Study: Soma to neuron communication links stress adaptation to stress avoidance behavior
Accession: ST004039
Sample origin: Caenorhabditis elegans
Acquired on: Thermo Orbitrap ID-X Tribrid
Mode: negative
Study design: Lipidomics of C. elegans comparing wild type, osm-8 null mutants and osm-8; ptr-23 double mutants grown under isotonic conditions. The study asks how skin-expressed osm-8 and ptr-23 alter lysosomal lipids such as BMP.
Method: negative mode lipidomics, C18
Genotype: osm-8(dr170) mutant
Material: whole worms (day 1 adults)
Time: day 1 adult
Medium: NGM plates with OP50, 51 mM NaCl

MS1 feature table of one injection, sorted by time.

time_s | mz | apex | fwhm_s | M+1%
836 | 325.275 | 5.8e4 | 119 | -
836 | 1482.050 | 5.6e4 | 6 | -
836 | 499.291 | 5.4e4 | 277 | -
836 | 446.247 | 5.0e4 | 58 | -
836 | 430.216 | 4.7e4 | 15 | -
836 | 575.271 | 4.7e4 | 12 | -
836 | 507.281 | 4.5e4 | 41 | -
836 | 511.400 | 4.5e4 | 12 | -
836 | 357.119 | 4.4e4 | 27 | -
836 | 477.307 | 4.4e4 | 29 | -
836 | 557.296 | 4.3e4 | 24 | -
836 | 389.254 | 4.2e4 | 21 | -
836 | 309.134 | 3.7e4 | 23 | -
836 | 453.358 | 3.7e4 | 35 | -
837 | 747.554 | 1.9e5 | 9 | -
837 | 798.563 | 1.7e5 | 12 | 42
837 | 799.529 | 1.2e5 | 15 | -
837 | 549.255 | 4.4e4 | 66 | -
837 | 270.252 | 4.3e4 | 55 | -
837 | 603.302 | 4.1e4 | 40 | -
837 | 513.306 | 4.0e4 | 24 | -
839 | 700.528 | 1.9e5 | 9 | 39
839 | 803.627 | 1.2e5 | 11 | 50
839 | 914.609 | 1.1e5 | 9 | -
839 | 801.564 | 9.1e4 | 9 | -
839 | 559.348 | 5.0e4 | 68 | -
839 | 435.187 | 4.9e4 | 82 | -
839 | 466.310 | 4.1e4 | 23 | -
840 | 790.405 | 1.8e5 | 12 | 51
840 | 575.343 | 5.9e4 | 125 | -
840 | 416.200 | 4.3e4 | 96 | -
842 | 533.297 | 1.2e5 | 35 | -
842 | 545.333 | 4.7e4 | 33 | -
842 | 281.176 | 4.6e4 | 15 | -
844 | 383.170 | 8.5e4 | 30 | -
844 | 812.580 | 7.1e4 | 14 | -
844 | 376.205 | 4.6e4 | 26 | -
844 | 258.143 | 4.5e4 | 129 | -
844 | 455.374 | 4.1e4 | 35 | -
844 | 281.103 | 4.1e4 | 34 | -
844 | 477.197 | 3.9e4 | 20 | -
845 | 847.580 | 1.2e5 | 9 | 34
845 | 830.591 | 7.3e4 | 11 | 53
845 | 820.562 | 5.5e4 | 9 | -
845 | 270.215 | 4.6e4 | 32 | -
847 | 1008.612 | 7.1e4 | 9 | -
847 | 787.596 | 6.0e4 | 9 | -
847 | 353.306 | 4.3e4 | 32 | -
847 | 483.369 | 4.1e4 | 9 | -
848 | 327.108 | 3.7e4 | 18 | -
848 | 288.117 | 3.6e4 | 23 | -
848 | 561.255 | 3.6e4 | 15 | -
850 | 736.528 | 1.1e5 | 12 | 41
850 | 738.544 | 9.2e4 | 9 | -
850 | 704.523 | 5.7e4 | 9 | -
850 | 784.585 | 5.7e4 | 12 | -
851 | 432.953 | 4.5e4 | 24 | -
853 | 848.541 | 1.4e5 | 8 | -
854 | 832.546 | 1.9e5 | 8 | 46
854 | 759.553 | 1.7e5 | 9 | 53
856 | 597.492 | 1.5e5 | 6 | 28
856 | 770.569 | 9.0e4 | 9 | 63
856 | 836.612 | 4.7e4 | 9 | -
856 | 727.547 | 4.2e4 | 8 | -
856 | 371.134 | 4.2e4 | 88 | -
857 | 915.641 | 1.6e5 | 11 | 66
857 | 816.620 | 1.5e5 | 11 | 48
857 | 254.220 | 4.4e4 | 23 | -
857 | 309.134 | 3.8e4 | 12 | -
857 | 463.328 | 3.7e4 | 24 | -
859 | 798.526 | 1.5e5 | 9 | 43
859 | 940.625 | 7.2e4 | 20 | -
859 | 337.236 | 6.7e4 | 96 | -
859 | 621.473 | 5.6e4 | 6 | -
859 | 789.564 | 4.9e4 | 8 | -
859 | 357.119 | 4.3e4 | 12 | -
859 | 433.171 | 4.0e4 | 23 | -
860 | 1025.701 | 6.6e4 | 6 | 77
860 | 274.101 | 4.7e4 | 29 | -
860 | 257.066 | 4.3e4 | 29 | -
860 | 430.216 | 3.8e4 | 11 | -
862 | 702.552 | 2.3e5 | 8 | 47
862 | 675.533 | 1.4e5 | 6 | -
862 | 828.575 | 1.1e5 | 14 | -
862 | 339.217 | 4.1e4 | 26 | -
863 | 894.622 | 8.9e4 | 11 | 82
863 | 785.531 | 6.4e4 | 12 | -
863 | 914.609 | 6.0e4 | 11 | -
863 | 941.628 | 4.5e4 | 15 | -
863 | 305.023 | 4.5e4 | 12 | -
865 | 764.559 | 1.0e5 | 8 | 51
865 | 661.504 | 9.0e4 | 15 | 61
865 | 862.557 | 7.2e4 | 6 | -
865 | 369.228 | 4.1e4 | 17 | -
865 | 317.977 | 3.9e4 | 30 | -
866 | 896.637 | 9.5e4 | 12 | -
866 | 701.559 | 6.1e4 | 9 | -
868 | 313.078 | 2.5e5 | 8 | -
868 | 702.495 | 1.5e5 | 9 | 44
868 | 686.512 | 9.6e4 | 9 | -
